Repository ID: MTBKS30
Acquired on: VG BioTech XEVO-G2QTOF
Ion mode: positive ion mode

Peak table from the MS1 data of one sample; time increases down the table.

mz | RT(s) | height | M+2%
209.152 | 232 | 5.8e2 | -
855.336 | 232 | 8.9e2 | -
139.074 | 232 | 1.6e3 | -
301.179 | 232 | 1.7e3 | -
424.199 | 232 | 1.4e3 | -
613.158 | 232 | 8.8e2 | -
167.070 | 232 | 7.7e2 | -
404.192 | 232 | 5.9e2 | -
283.169 | 232 | 8.4e2 | -
209.154 | 232 | 7.8e2 | -
387.197 | 232 | 6.8e2 | -
1088.515 | 232 | 6.4e2 | -
1019.435 | 232 | 6.2e2 | -
609.294 | 232 | 5.4e2 | -
1248.558 | 233 | 6.2e2 | -
185.081 | 233 | 1.6e3 | -
1010.484 | 233 | 6.5e2 | -
227.164 | 233 | 5.7e2 | -
122.027 | 233 | 1.3e3 | -
175.076 | 233 | 8.3e2 | -
1247.560 | 233 | 8.5e2 | -
1020.486 | 233 | 5.7e2 | -
590.276 | 234 | 6.0e2 | -
609.277 | 234 | 5.6e2 | -
450.111 | 234 | 1.4e3 | -
471.125 | 234 | 6.7e2 | -
649.119 | 234 | 6.0e2 | -
609.299 | 234 | 7.0e2 | -
309.124 | 234 | 5.4e2 | -
365.131 | 234 | 6.7e2 | -
626.293 | 234 | 1.5e3 | -
950.268 | 234 | 6.5e2 | -
590.286 | 234 | 5.9e2 | -
309.118 | 235 | 9.8e2 | -
1222.321 | 235 | 6.1e2 | -
412.212 | 235 | 5.8e2 | -
440.249 | 235 | 1.1e3 | -
949.267 | 235 | 1.2e3 | -
1275.237 | 235 | 5.6e2 | -
129.053 | 235 | 6.0e2 | -
1221.317 | 235 | 1.1e3 | -
207.141 | 235 | 6.4e2 | -
1221.301 | 235 | 7.0e2 | -
949.239 | 235 | 5.8e2 | -
182.081 | 236 | 1.1e3 | -
209.154 | 236 | 6.2e2 | -
301.034 | 236 | 1.9e3 | -
363.149 | 236 | 8.0e2 | -
315.142 | 236 | 1.8e3 | -
611.097 | 236 | 8.3e2 | -
949.256 | 236 | 8.5e2 | -
476.195 | 237 | 1.3e3 | -
1228.393 | 237 | 9.4e2 | -
163.132 | 237 | 7.6e2 | -
519.265 | 237 | 8.3e2 | -
370.243 | 237 | 1.2e3 | -
1227.382 | 237 | 1.7e3 | -
525.211 | 237 | 6.8e2 | -
1147.435 | 237 | 6.0e2 | -
476.191 | 237 | 1.5e3 | -
1233.445 | 237 | 1.1e3 | -
465.223 | 237 | 5.8e2 | -
522.212 | 237 | 1.4e3 | -
549.253 | 237 | 8.5e2 | -
387.198 | 237 | 5.9e2 | -
501.247 | 238 | 1.5e3 | -
581.207 | 238 | 7.4e2 | -
417.154 | 238 | 7.0e2 | -
175.149 | 238 | 5.6e2 | -
1233.429 | 238 | 6.5e2 | -
163.135 | 238 | 5.4e2 | -
519.258 | 238 | 1.7e3 | -
167.070 | 238 | 1.7e3 | -
422.188 | 238 | 9.7e2 | -
600.209 | 238 | 8.0e2 | -
1227.395 | 238 | 6.8e2 | -
1233.473 | 238 | 5.9e2 | -
590.278 | 238 | 6.9e2 | -
425.300 | 238 | 6.4e2 | -
407.290 | 238 | 5.7e2 | -
371.201 | 238 | 7.7e2 | -
483.235 | 238 | 7.3e2 | -
425.306 | 238 | 9.7e2 | -
600.231 | 238 | 7.0e2 | -
608.288 | 238 | 9.9e2 | -
519.272 | 239 | 6.2e2 | -
579.201 | 239 | 6.5e2 | -
443.317 | 239 | 6.2e2 | -
533.259 | 239 | 9.5e2 | -
173.132 | 239 | 8.4e2 | -
533.265 | 239 | 7.8e2 | -
387.202 | 239 | 8.2e2 | -
519.261 | 239 | 8.2e2 | -
371.207 | 239 | 1.1e3 | -
321.146 | 239 | 8.5e2 | -
453.264 | 239 | 6.5e2 | -
503.190 | 239 | 1.3e3 | -
182.081 | 239 | 1.2e3 | -
345.155 | 239 | 7.4e2 | -
169.085 | 240 | 1.0e3 | -
206.081 | 240 | 8.4e2 | -
519.252 | 240 | 5.4e2 | -
613.173 | 240 | 9.8e2 | -
476.226 | 240 | 7.6e2 | -
579.210 | 240 | 1.3e3 | -
569.241 | 240 | 6.0e2 | -
613.162 | 241 | 6.5e2 | -
249.112 | 241 | 1.1e3 | -
810.330 | 241 | 6.8e2 | -
344.148 | 242 | 9.9e2 | -
810.346 | 242 | 7.8e2 | -
606.259 | 242 | 6.0e2 | -
467.243 | 243 | 5.5e2 | -
590.268 | 243 | 5.5e2 | -
158.961 | 243 | 1.0e3 | -
609.292 | 243 | 9.5e2 | -
624.285 | 243 | 7.7e2 | -
339.108 | 244 | 1.4e3 | -
609.282 | 244 | 6.0e2 | -
610.298 | 244 | 7.1e2 | -
467.238 | 244 | 6.5e2 | -
173.132 | 244 | 9.0e2 | -
624.279 | 244 | 7.0e2 | -
466.105 | 244 | 8.1e2 | -
210.155 | 244 | 5.9e2 | -
372.208 | 244 | 1.2e3 | -
137.095 | 244 | 1.1e3 | -
413.341 | 245 | 9.3e2 | -
393.314 | 245 | 8.1e2 | -
591.389 | 245 | 1.2e3 | -
329.247 | 245 | 9.9e2 | -
411.324 | 245 | 9.4e2 | -
182.190 | 245 | 1.2e3 | -
555.367 | 245 | 1.1e3 | -
434.275 | 245 | 7.9e2 | -
477.193 | 245 | 7.8e2 | -
756.346 | 245 | 1.2e3 | -
311.237 | 245 | 1.1e3 | -
395.330 | 245 | 1.1e3 | -
573.380 | 245 | 8.5e2 | -
211.133 | 245 | 6.5e2 | -
573.369 | 245 | 7.8e2 | -
752.332 | 245 | 7.5e2 | -
304.055 | 245 | 6.7e2 | -
642.292 | 245 | 6.0e2 | -
934.256 | 245 | 9.2e2 | -
253.143 | 246 | 1.1e3 | -
235.133 | 246 | 7.2e2 | -
210.158 | 246 | 6.9e2 | -
377.319 | 246 | 8.8e2 | -
603.352 | 246 | 7.7e2 | -
621.363 | 246 | 6.3e2 | -
756.337 | 246 | 1.5e3 | -
551.242 | 246 | 9.1e2 | -
441.305 | 246 | 7.3e2 | -
429.335 | 246 | 5.9e2 | -
555.375 | 246 | 8.0e2 | -
393.319 | 246 | 5.8e2 | -
935.271 | 246 | 5.7e2 | -
433.111 | 246 | 8.4e2 | -
289.165 | 246 | 6.5e2 | -
207.137 | 246 | 1.3e3 | -
311.235 | 246 | 8.4e2 | -
735.313 | 246 | 6.7e2 | -
465.110 | 247 | 9.0e2 | -
934.271 | 247 | 1.5e3 | -
603.359 | 247 | 6.3e2 | -
504.253 | 247 | 1.2e3 | -
756.353 | 247 | 5.4e2 | -
225.148 | 248 | 1.2e3 | -
485.258 | 248 | 5.6e2 | -
314.140 | 248 | 1.3e3 | -
133.101 | 248 | 8.7e2 | -
592.299 | 249 | 9.6e2 | -
193.158 | 249 | 9.5e2 | -
319.190 | 249 | 8.4e2 | -
339.108 | 249 | 1.1e3 | -
422.196 | 249 | 8.2e2 | -
314.138 | 249 | 1.4e3 | -
197.118 | 249 | 5.5e2 | -
419.190 | 249 | 9.0e2 | -
213.185 | 249 | 8.6e2 | -
590.281 | 249 | 8.5e2 | -
129.055 | 251 | 6.8e2 | -
745.306 | 251 | 6.2e2 | -
506.197 | 251 | 5.5e2 | -
588.265 | 252 | 7.3e2 | -
1189.324 | 252 | 6.8e2 | -
633.116 | 252 | 6.0e2 | -
608.278 | 252 | 1.6e3 | -
434.126 | 252 | 6.0e2 | -
372.210 | 252 | 9.7e2 | -
210.159 | 252 | 6.5e2 | -
1195.412 | 252 | 8.1e2 | -
609.307 | 252 | 6.2e2 | -
175.146 | 253 | 6.5e2 | -
1195.386 | 253 | 1.6e3 | -
372.209 | 253 | 1.1e3 | -
1197.403 | 253 | 7.3e2 | -
979.264 | 253 | 5.5e2 | -
